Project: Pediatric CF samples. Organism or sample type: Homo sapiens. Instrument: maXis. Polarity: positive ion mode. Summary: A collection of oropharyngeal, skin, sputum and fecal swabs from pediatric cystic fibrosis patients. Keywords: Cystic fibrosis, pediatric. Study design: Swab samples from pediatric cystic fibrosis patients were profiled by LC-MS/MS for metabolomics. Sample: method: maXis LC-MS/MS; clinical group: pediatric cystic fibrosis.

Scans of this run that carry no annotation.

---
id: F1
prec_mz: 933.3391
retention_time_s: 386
peak_mz: [619.2227, 620.2262, 621.2251, 637.2280, 638.2374, 639.2427]
ab: [100, 37, 15, 14, 12, 6]

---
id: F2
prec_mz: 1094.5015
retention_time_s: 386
peak_mz: [537.2903, 597.3046, 717.3452, 657.3314, 1094.5073, 477.2668, 898.4067, 598.3018, 778.3678, 658.3322, 357.2253, 957.4378, 777.3832, 417.2410, 435.2566, 837.3751, 337.1092, 1018.4588, 598.3687, 369.2074, 235.1582, 958.4403]
ab: [100, 74, 73, 71, 70, 56, 39, 38, 35, 34, 34, 32, 30, 29, 26, 24, 24, 22, 20, 20, 20, 18]

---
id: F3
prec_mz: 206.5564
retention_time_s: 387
peak_mz: [105.0335, 197.0117, 178.9999, 202.0175, 160.9903, 199.0438, 184.0034, 118.9785, 77.0383, 147.9821, 106.0355, 198.0146, 149.0665, 105.0666, 147.0302, 150.0620, 116.9969, 77.0652, 182.9929, 119.0849, 133.1074, 203.0869]
ab: [100, 70, 29, 23, 23, 9, 8, 8, 7, 7, 7, 7, 6, 6, 6, 6, 6, 5, 5, 5, 5, 4]

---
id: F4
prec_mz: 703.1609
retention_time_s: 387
peak_mz: [407.0551, 409.0533, 389.0428, 408.0594, 149.0596, 391.0395, 410.0560, 285.0627, 425.0630]
ab: [100, 35, 30, 20, 11, 10, 4, 4, 4]

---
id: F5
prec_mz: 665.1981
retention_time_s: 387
peak_mz: [337.1031, 353.0772, 338.1066, 351.0841, 351.1176, 149.0602]
ab: [100, 32, 23, 7, 5, 4]

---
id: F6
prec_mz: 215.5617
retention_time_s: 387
peak_mz: [105.0332, 197.0105, 160.9931, 178.9972, 147.9845, 106.0373, 184.0037, 202.0146, 197.0417, 196.1993, 165.9906, 199.0443, 93.9351, 152.0048, 108.0197, 117.0024, 198.0156]
ab: [100, 68, 49, 29, 12, 11, 10, 8, 8, 7, 7, 7, 7, 7, 6, 5, 5]

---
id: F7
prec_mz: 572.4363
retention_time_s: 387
peak_mz: [337.1028, 261.1075, 149.0597, 313.2675, 133.0857, 338.1016, 259.0969, 334.0970]
ab: [100, 46, 13, 7, 5, 5, 4, 4]

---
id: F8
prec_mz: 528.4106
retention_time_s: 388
peak_mz: [525.1706, 319.1050, 149.0595, 263.0775, 526.1766, 301.0921, 105.0342, 334.0941, 245.0672, 493.1071, 389.0855, 427.2020, 302.0996, 177.1102, 249.0455, 475.1027, 445.2169, 305.0942, 227.0543, 337.1038, 371.2288, 511.3711]
ab: [100, 83, 82, 76, 67, 43, 40, 38, 37, 34, 20, 20, 18, 18, 18, 16, 16, 15, 15, 15, 15, 13]

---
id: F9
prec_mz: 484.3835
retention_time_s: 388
peak_mz: [149.0596, 459.1270, 105.0339, 355.1005, 326.1069, 460.1281, 329.0864, 225.0605, 461.1291, 150.0623, 356.1061, 327.1096, 357.1002, 303.0692]
ab: [100, 42, 42, 21, 20, 14, 13, 10, 9, 9, 8, 7, 6, 6]

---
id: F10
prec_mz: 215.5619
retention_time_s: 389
peak_mz: [105.0318, 197.0132, 160.9900, 179.0009, 202.0173, 130.9942, 184.0108, 172.0787, 91.0548, 114.0943, 111.0819, 199.0445, 157.0209, 124.9868, 77.0402, 213.1137, 174.0884, 180.0106, 197.0629, 198.0116, 165.9957, 187.0486]
ab: [100, 51, 30, 26, 19, 8, 8, 8, 8, 7, 7, 7, 7, 7, 7, 6, 6, 6, 6, 5, 5, 4]

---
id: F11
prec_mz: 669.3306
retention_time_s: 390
peak_mz: [373.2255, 391.2353, 353.0763, 355.2127, 374.2244, 669.3286, 392.2401, 337.1034, 357.1848, 371.2068, 666.4406, 356.2199, 338.1053, 354.0808, 149.0582, 167.0680, 355.0799]
ab: [100, 45, 33, 28, 19, 16, 10, 10, 10, 9, 7, 7, 6, 5, 5, 4, 4]

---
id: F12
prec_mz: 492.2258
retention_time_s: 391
peak_mz: [334.0938, 149.0591, 489.3365, 105.0337, 475.1045, 490.3426, 335.0982, 371.0784, 389.0813]
ab: [100, 30, 24, 11, 9, 9, 8, 6, 4]

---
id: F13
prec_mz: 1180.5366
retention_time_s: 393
peak_mz: [1180.5258, 803.3909, 623.3221, 983.4463, 683.3388, 563.2923, 743.3650, 744.3640, 684.3395, 503.2859, 984.4754, 1104.4957, 337.1054, 1043.4618, 353.0922, 1103.4835, 804.3810, 925.4251, 923.4319, 669.3234, 575.3881, 339.2107]
ab: [100, 54, 43, 41, 40, 38, 36, 29, 26, 25, 24, 24, 23, 23, 22, 21, 21, 19, 17, 17, 16, 16]

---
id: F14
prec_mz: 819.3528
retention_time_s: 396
peak_mz: [819.3540, 759.3323, 337.0991, 184.0783, 639.2852, 663.3657, 507.2017, 760.3416, 149.0567, 151.0726, 503.3099, 816.9682, 378.2240, 508.2868, 239.1472, 817.4487, 133.0787, 338.1036, 366.1870, 357.1454, 556.3319, 678.8033]
ab: [100, 23, 11, 7, 7, 6, 6, 6, 5, 5, 5, 5, 5, 5, 5, 5, 5, 5, 5, 4, 4, 4]

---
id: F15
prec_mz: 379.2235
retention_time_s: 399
peak_mz: [175.0134, 105.0345, 193.0281, 176.0196, 221.1151, 255.1179, 123.1082, 209.1169, 137.0160, 159.1192, 377.2589, 315.0817, 149.0553, 219.1364, 275.2256, 218.1534, 117.0706, 259.0852, 105.0701, 131.0193, 169.0690, 124.0409]
ab: [100, 16, 15, 9, 9, 8, 7, 7, 7, 7, 6, 6, 6, 6, 6, 6, 6, 5, 5, 5, 5, 5]

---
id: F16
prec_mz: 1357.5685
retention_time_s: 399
peak_mz: [1357.5677, 1353.6287, 1354.6229, 676.3679, 555.3327, 875.5468, 99.0335, 380.2614, 555.2962, 383.1640, 1355.5961, 416.2445, 799.2145, 604.6827, 856.4514, 1348.4324, 1036.4790, 795.4987, 996.9712, 1216.5850, 1245.5868, 810.9688]
ab: [100, 5, 5, 3, 2, 2, 2, 2, 2, 2, 2, 2, 2, 2, 2, 2, 2, 2, 2, 2, 2, 2]

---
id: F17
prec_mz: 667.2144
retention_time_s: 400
peak_mz: [351.1191, 337.1031, 352.1217, 338.1068]
ab: [100, 69, 26, 16]

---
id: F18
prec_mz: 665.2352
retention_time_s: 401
peak_mz: [351.1188, 337.1030, 352.1227, 338.1066]
ab: [100, 49, 22, 11]

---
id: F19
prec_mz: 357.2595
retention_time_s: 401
peak_mz: [105.0340, 357.2542, 163.0743, 149.0591, 177.0880, 355.2815, 294.1859, 224.0871, 105.0661, 80.0585, 77.0107, 171.0369, 239.1849, 103.0739, 183.0421, 239.2569, 176.1175, 163.1090, 132.0791, 181.1540, 219.0548, 197.0073]
ab: [100, 67, 52, 37, 15, 11, 10, 9, 9, 9, 9, 8, 7, 7, 7, 7, 7, 7, 7, 7, 6, 6]

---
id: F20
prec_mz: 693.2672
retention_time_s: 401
peak_mz: [365.1338, 351.1184, 352.1230, 366.1379, 337.0998, 133.0868, 367.1382]
ab: [100, 65, 22, 20, 9, 5, 5]

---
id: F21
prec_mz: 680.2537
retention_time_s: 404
peak_mz: [351.1195, 365.1342, 337.1036, 352.1230, 366.1378, 338.1071, 133.0854]
ab: [100, 53, 32, 24, 13, 8, 5]

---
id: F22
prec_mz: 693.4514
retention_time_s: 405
peak_mz: [365.1341, 351.1188, 177.1117, 133.0862, 291.2302, 221.1376, 175.0945, 366.1393, 89.0606, 352.1202, 283.1727, 247.2086, 292.2354, 188.1043, 165.0908, 693.4442, 166.0888, 407.2062, 273.2193, 131.0691, 265.1602, 451.2326]
ab: [100, 61, 58, 56, 50, 30, 26, 23, 20, 20, 19, 18, 18, 17, 14, 13, 13, 12, 11, 10, 9, 9]

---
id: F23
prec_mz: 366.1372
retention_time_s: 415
peak_mz: [366.1356, 105.0352, 215.0116, 243.0950, 172.0733, 195.1217, 163.0721, 164.0813, 152.1139, 189.2360, 201.0067, 153.0682, 219.0143, 117.0664, 345.1855, 267.1225, 183.1165, 271.1572, 155.0249, 182.9918, 351.2157, 201.0876]
ab: [100, 88, 22, 17, 14, 14, 12, 12, 12, 11, 11, 11, 11, 10, 10, 10, 9, 9, 9, 9, 9, 8]

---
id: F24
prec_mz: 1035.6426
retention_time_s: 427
peak_mz: [1035.6439, 691.3158, 692.3171, 693.3128, 1031.6903, 709.3312, 1032.6895, 694.3135, 710.3248, 1033.7157, 695.3353, 366.1328, 134.0897, 178.1146, 711.3452, 353.2212, 712.3388, 694.4357, 1030.6847, 1014.6752, 395.3637, 133.0772]
ab: [100, 42, 25, 21, 16, 10, 9, 6, 6, 4, 3, 3, 3, 2, 2, 2, 2, 2, 2, 2, 2, 2]

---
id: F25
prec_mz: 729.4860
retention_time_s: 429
peak_mz: [133.0848, 177.1115, 727.4527, 729.4810, 383.1122, 384.1185, 365.1363, 163.0735, 305.2433, 89.0607, 309.1917, 388.3058, 221.1353, 551.3228, 362.1221, 227.1218, 349.2766, 385.1168, 210.1136, 261.2183, 131.0706, 451.2343]
ab: [100, 87, 80, 66, 62, 34, 32, 29, 22, 21, 20, 19, 18, 17, 17, 17, 16, 15, 15, 15, 14, 14]

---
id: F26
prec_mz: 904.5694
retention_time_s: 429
peak_mz: [904.5688, 115.0756, 133.0849, 902.8688, 900.6130, 901.5487, 512.2264, 482.2157, 567.3002, 901.6194, 542.7437, 458.7130, 602.2530, 366.1376, 365.1347, 883.5795, 582.3317, 572.2513, 902.5380, 782.8320, 291.2253, 872.3397]
ab: [100, 5, 4, 4, 3, 3, 3, 3, 3, 3, 2, 2, 2, 2, 2, 2, 2, 2, 2, 2, 2, 2]

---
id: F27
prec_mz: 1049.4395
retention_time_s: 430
peak_mz: [707.2913, 708.2905, 709.2927, 725.3013, 705.3237, 726.3098, 365.1277, 723.3357]
ab: [100, 37, 21, 16, 10, 10, 5, 4]

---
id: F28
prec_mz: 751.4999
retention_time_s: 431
peak_mz: [411.1281, 749.5080, 133.0853, 409.1584, 291.2300, 305.2465, 177.1108, 412.1354, 131.0686, 365.1354, 747.5585, 211.1357, 163.0742, 117.0889, 410.1635, 247.2096, 265.1590, 134.0887, 89.0586, 165.0940, 85.1037, 221.1392]
ab: [100, 83, 77, 67, 47, 43, 42, 34, 32, 31, 30, 30, 29, 19, 19, 18, 16, 16, 16, 15, 15, 15]

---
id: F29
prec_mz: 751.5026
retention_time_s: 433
peak_mz: [409.1620, 749.5016, 177.1127, 133.0848, 747.5662, 291.2305, 365.1349, 411.1252, 748.5569, 134.0917, 749.4388, 265.1659, 432.2195, 742.9935, 221.1368, 309.1906, 410.1681, 254.1438, 749.9554, 253.1524, 413.1339, 412.1280]
ab: [100, 95, 87, 80, 52, 50, 42, 38, 30, 26, 23, 23, 18, 17, 16, 15, 15, 14, 13, 13, 13, 12]

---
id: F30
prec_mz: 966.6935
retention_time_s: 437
peak_mz: [966.6902, 133.0865, 177.1125, 949.6668, 221.1378, 950.6741, 271.2600, 183.2118, 117.0882, 89.0606, 315.2857, 113.1335, 175.1320, 272.2659, 353.2122, 369.2086, 233.1775, 283.1747, 397.2404, 573.3474, 163.0722, 265.1571]
ab: [100, 35, 31, 19, 14, 12, 12, 11, 11, 10, 10, 7, 6, 6, 6, 5, 5, 5, 5, 4, 4, 4]

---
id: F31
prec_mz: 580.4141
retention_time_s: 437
peak_mz: [177.1124, 133.0854, 221.1368, 365.1303, 283.1709, 241.2156, 271.2599, 301.1361, 309.1901, 89.0613, 337.1015, 149.0570, 265.1598, 315.2849, 367.1389, 183.2132, 144.0785, 289.1620, 166.0871, 281.1716, 199.1234, 239.1516]
ab: [100, 95, 62, 32, 22, 21, 21, 20, 20, 19, 18, 16, 16, 15, 14, 13, 12, 12, 11, 11, 11, 10]

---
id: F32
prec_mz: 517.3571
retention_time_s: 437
peak_mz: [177.1108, 133.0854, 515.3655, 375.2007, 199.1267, 131.0750, 515.3023, 89.0581, 283.1755, 221.1405, 333.1833, 354.2148, 508.3384, 117.0903, 222.1433, 377.2107, 359.2242, 144.0765, 289.1681, 406.2477, 134.0882, 369.6589]
ab: [100, 77, 36, 27, 19, 18, 17, 17, 17, 17, 16, 15, 14, 13, 13, 13, 12, 12, 12, 11, 11, 11]

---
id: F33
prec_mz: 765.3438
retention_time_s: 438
peak_mz: [365.1341, 423.1974, 366.1379, 424.2020]
ab: [100, 36, 20, 8]

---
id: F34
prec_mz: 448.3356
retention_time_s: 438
peak_mz: [133.0854, 177.1110, 149.0594, 89.0605, 221.1369, 284.0955, 195.0792, 433.2032, 353.2162, 283.1714, 239.1056, 377.2103, 289.1633, 415.1831, 261.0357, 165.0897, 171.1118, 371.2313, 375.1994, 261.1405, 265.1067, 228.0600]
ab: [100, 91, 60, 52, 34, 25, 25, 25, 24, 22, 22, 20, 18, 15, 14, 14, 14, 13, 13, 12, 12, 12]

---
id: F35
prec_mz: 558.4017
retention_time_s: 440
peak_mz: [163.0749, 149.0587, 133.0864, 177.1110, 365.1575, 193.0856, 371.2394, 227.1265, 89.0591, 221.1357, 283.1749, 307.1149, 397.2194, 541.3364, 105.0324, 131.0695, 125.0956, 372.2463, 155.1013, 415.2303, 111.1173, 377.2124]
ab: [100, 82, 34, 31, 28, 25, 17, 13, 11, 11, 9, 7, 7, 7, 7, 6, 5, 5, 5, 5, 5, 5]

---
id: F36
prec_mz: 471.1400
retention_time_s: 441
peak_mz: [471.1403, 149.0590, 133.0868, 251.0544, 223.0586, 261.1108, 150.0641, 105.0366, 468.2954, 469.1559, 193.0856, 289.1588, 205.0444, 331.1701, 277.0934, 333.1886, 89.0601, 269.0638, 451.1994, 348.1248, 279.0592, 218.0962]
ab: [100, 70, 26, 11, 10, 10, 9, 7, 6, 5, 5, 5, 4, 4, 4, 4, 4, 4, 4, 4, 3, 3]

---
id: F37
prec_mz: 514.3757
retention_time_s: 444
peak_mz: [133.0857, 177.1104, 283.1742, 221.1357, 239.1479, 89.0615, 309.1864, 271.1521, 124.0799, 406.2490, 131.0678, 178.1181, 375.2062, 333.1820, 377.2167, 188.1019, 265.1643, 163.0790, 291.2330, 353.2102, 271.2661, 511.3375]
ab: [100, 50, 19, 18, 16, 15, 11, 10, 9, 9, 9, 9, 7, 7, 7, 7, 7, 7, 7, 7, 7, 6]

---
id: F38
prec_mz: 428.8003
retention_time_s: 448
peak_mz: [133.0842, 177.1107, 309.2783, 324.3242, 333.1887, 89.0618, 221.1376, 283.1691, 289.1590, 377.2085, 310.2784, 419.2297, 134.0860, 415.2512, 412.3741, 127.1084, 133.0611, 309.1892, 155.0828, 371.2080, 117.0979]
ab: [100, 85, 80, 78, 49, 46, 44, 39, 39, 36, 27, 23, 22, 21, 20, 18, 18, 18, 17, 17, 17]

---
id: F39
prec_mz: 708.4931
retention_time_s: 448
peak_mz: [708.4931, 365.1344, 366.1404]
ab: [100, 25, 4]

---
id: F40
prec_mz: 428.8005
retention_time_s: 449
peak_mz: [133.0847, 309.2765, 177.1106, 333.1840, 393.3480, 221.1413, 419.2281, 411.3532, 89.0632, 274.1786, 134.0941, 289.1674, 415.2573, 183.2125, 173.1271, 324.3233, 310.2755, 285.1943, 371.2070, 411.0684, 307.1719, 149.0577]
ab: [100, 78, 67, 63, 45, 45, 38, 33, 31, 29, 28, 28, 26, 26, 26, 25, 25, 24, 21, 19, 19, 18]

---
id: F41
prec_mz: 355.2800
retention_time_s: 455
peak_mz: [355.2781, 337.2178, 217.0897, 261.1144, 105.0341, 191.0742, 349.1769, 305.1400, 148.0828, 247.1534, 175.0656, 242.0687, 319.2118, 243.1120, 324.2049, 147.1252, 255.0841, 133.0999, 179.1608, 193.0743, 128.9837, 236.1504]
ab: [100, 13, 7, 7, 6, 6, 6, 5, 5, 5, 5, 5, 4, 4, 4, 4, 4, 4, 4, 4, 3, 3]

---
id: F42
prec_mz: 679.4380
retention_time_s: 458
peak_mz: [365.1344, 679.4382, 337.1031, 366.1378, 677.4408, 338.1102]
ab: [100, 73, 54, 25, 19, 8]

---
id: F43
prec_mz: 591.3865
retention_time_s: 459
peak_mz: [591.3851, 589.3930, 337.1052, 547.3538, 278.1011, 393.3447, 412.3668, 233.2226, 417.1894, 429.3554, 295.2319, 139.0570, 277.2139, 432.4031, 228.1445, 232.1443, 195.1334, 221.1424, 147.0777, 374.2450, 280.1685, 287.1997]
ab: [100, 23, 2, 2, 2, 1, 1, 1, 1, 1, 1, 1, 1, 1, 1, 1, 1, 1, 1, 1, 1, 1]

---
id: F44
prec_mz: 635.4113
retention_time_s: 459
peak_mz: [635.4103, 633.4189, 337.1038, 632.4202, 338.1086, 591.3743, 575.4087, 365.1344, 341.2589, 189.1687, 261.1077, 203.0474, 430.3086]
ab: [100, 32, 17, 6, 3, 3, 3, 2, 2, 2, 2, 1, 1]

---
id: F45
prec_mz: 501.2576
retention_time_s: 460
peak_mz: [501.2567, 445.1923, 215.0421, 371.1236, 399.1878, 345.1421, 427.1835, 343.1259, 401.2041, 233.0524, 327.1250, 446.1949, 372.1289, 271.0698, 289.0839, 158.9809, 389.1326, 315.0662, 390.1310, 269.0573, 400.1888, 428.1848]
ab: [100, 34, 27, 12, 11, 11, 9, 9, 9, 6, 5, 4, 4, 4, 3, 3, 3, 3, 2, 2, 2, 2]

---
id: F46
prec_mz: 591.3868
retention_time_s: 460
peak_mz: [591.3864, 589.3903, 393.3475, 147.1152, 429.3848, 277.0956, 409.3426, 337.0952, 573.3892, 357.2659]
ab: [100, 39, 2, 2, 2, 2, 2, 2, 2, 2]

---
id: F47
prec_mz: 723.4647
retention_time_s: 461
peak_mz: [723.4645, 721.4990, 365.1340, 351.2098, 184.0713, 535.3154, 291.2270, 721.4051, 133.0874, 679.4362, 319.2238, 152.1127, 521.2910, 719.5170, 437.2163, 479.3368, 280.1801, 89.0575, 371.8213, 484.2499, 229.1585, 109.1041]
ab: [100, 15, 2, 2, 2, 2, 2, 2, 2, 1, 1, 1, 1, 1, 1, 1, 1, 1, 1, 1, 1, 1]

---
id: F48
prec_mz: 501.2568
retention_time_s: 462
peak_mz: [501.2556, 445.1946, 215.0427, 371.1226, 427.1816, 343.1265, 345.1418, 399.1903, 389.1308, 446.1941, 401.2062, 315.0597, 327.1331, 158.9827, 233.0557, 402.2170, 428.1816, 443.3258, 269.0529, 499.3667, 390.1358, 400.2000]
ab: [100, 35, 29, 15, 13, 12, 11, 11, 7, 7, 6, 6, 5, 4, 4, 3, 3, 3, 3, 2, 2, 2]

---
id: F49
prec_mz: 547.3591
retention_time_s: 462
peak_mz: [547.3574, 545.3638, 337.1050, 233.0773, 117.0890, 487.3599, 213.1088, 133.0856, 251.0772, 529.3660, 311.2489, 175.1411, 130.1649, 415.2786, 329.2089]
ab: [100, 67, 22, 6, 4, 4, 4, 4, 4, 4, 4, 3, 3, 3, 3]

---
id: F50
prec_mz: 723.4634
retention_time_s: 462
peak_mz: [723.4626, 721.5018, 679.4271, 355.2860, 165.0895, 184.0656, 663.4803, 105.0358, 95.0900, 427.2976, 365.1411, 664.4613, 517.3201, 247.2057, 535.3103, 489.3131, 409.2124, 425.2028, 355.1754, 340.7198, 213.1615, 389.2534]
ab: [100, 24, 7, 3, 3, 3, 2, 2, 2, 2, 2, 2, 2, 2, 2, 2, 2, 2, 2, 2, 2, 2]

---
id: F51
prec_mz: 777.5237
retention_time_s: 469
peak_mz: [445.2309, 355.2804, 446.2344, 356.2837]
ab: [100, 78, 20, 17]

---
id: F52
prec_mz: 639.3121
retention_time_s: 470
peak_mz: [325.1968, 337.1032, 326.1990, 338.1050]
ab: [100, 81, 18, 12]

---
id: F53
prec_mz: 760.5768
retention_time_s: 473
peak_mz: [445.2302, 184.0719, 446.2328, 760.5732, 133.0860, 177.1114, 389.1666, 447.2336, 141.1621]
ab: [100, 35, 26, 16, 13, 8, 6, 5, 4]

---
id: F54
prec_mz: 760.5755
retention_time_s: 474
peak_mz: [445.2307, 184.0729, 760.5721, 133.0847, 446.2348, 177.1118, 389.1678, 743.5475, 89.0597, 447.2410, 185.0763, 221.1383]
ab: [100, 50, 21, 21, 20, 17, 8, 8, 7, 5, 5, 5]

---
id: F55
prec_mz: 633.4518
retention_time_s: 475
peak_mz: [633.4536, 337.1026, 303.2185, 630.2321, 631.4135, 631.2482, 326.1989, 145.0851, 338.1081, 149.0578, 177.1146, 325.1967, 133.0851, 95.0885, 631.3542, 261.1086, 355.2101, 173.1256, 321.2353, 333.2389, 123.0434, 131.0601]
ab: [100, 11, 4, 4, 3, 3, 3, 3, 3, 3, 2, 2, 2, 2, 2, 2, 2, 2, 1, 1, 1, 1]

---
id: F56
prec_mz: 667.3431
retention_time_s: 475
peak_mz: [365.1344, 325.1949, 355.2790, 664.4636, 366.1364, 326.1991, 663.4633, 665.4705, 356.2963]
ab: [100, 63, 39, 18, 18, 11, 9, 7, 5]

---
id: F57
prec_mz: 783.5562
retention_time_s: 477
peak_mz: [355.2802, 451.2648, 356.2833, 452.2682, 184.0717]
ab: [100, 33, 24, 7, 6]

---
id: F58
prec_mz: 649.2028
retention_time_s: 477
peak_mz: [649.2020, 337.1024, 149.0591, 338.1057, 527.1703, 647.4141, 528.1773, 105.0322, 184.0725, 365.1309, 355.2802, 150.0593]
ab: [100, 49, 27, 7, 7, 6, 3, 3, 2, 2, 2, 2]

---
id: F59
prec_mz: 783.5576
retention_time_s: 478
peak_mz: [355.2796, 451.2641, 356.2840, 497.2719, 452.2675, 184.0733]
ab: [100, 28, 20, 10, 7, 7]

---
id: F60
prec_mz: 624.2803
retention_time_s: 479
peak_mz: [337.1035, 163.0750, 325.1984, 311.2562, 149.0592, 105.0325, 338.1114, 164.0765, 133.0865, 429.3712, 411.3555, 427.3561, 622.0275, 161.0601, 207.1368, 117.0925, 621.4320, 315.1198]
ab: [100, 91, 51, 21, 20, 19, 17, 9, 8, 6, 5, 5, 5, 5, 5, 5, 4, 4]
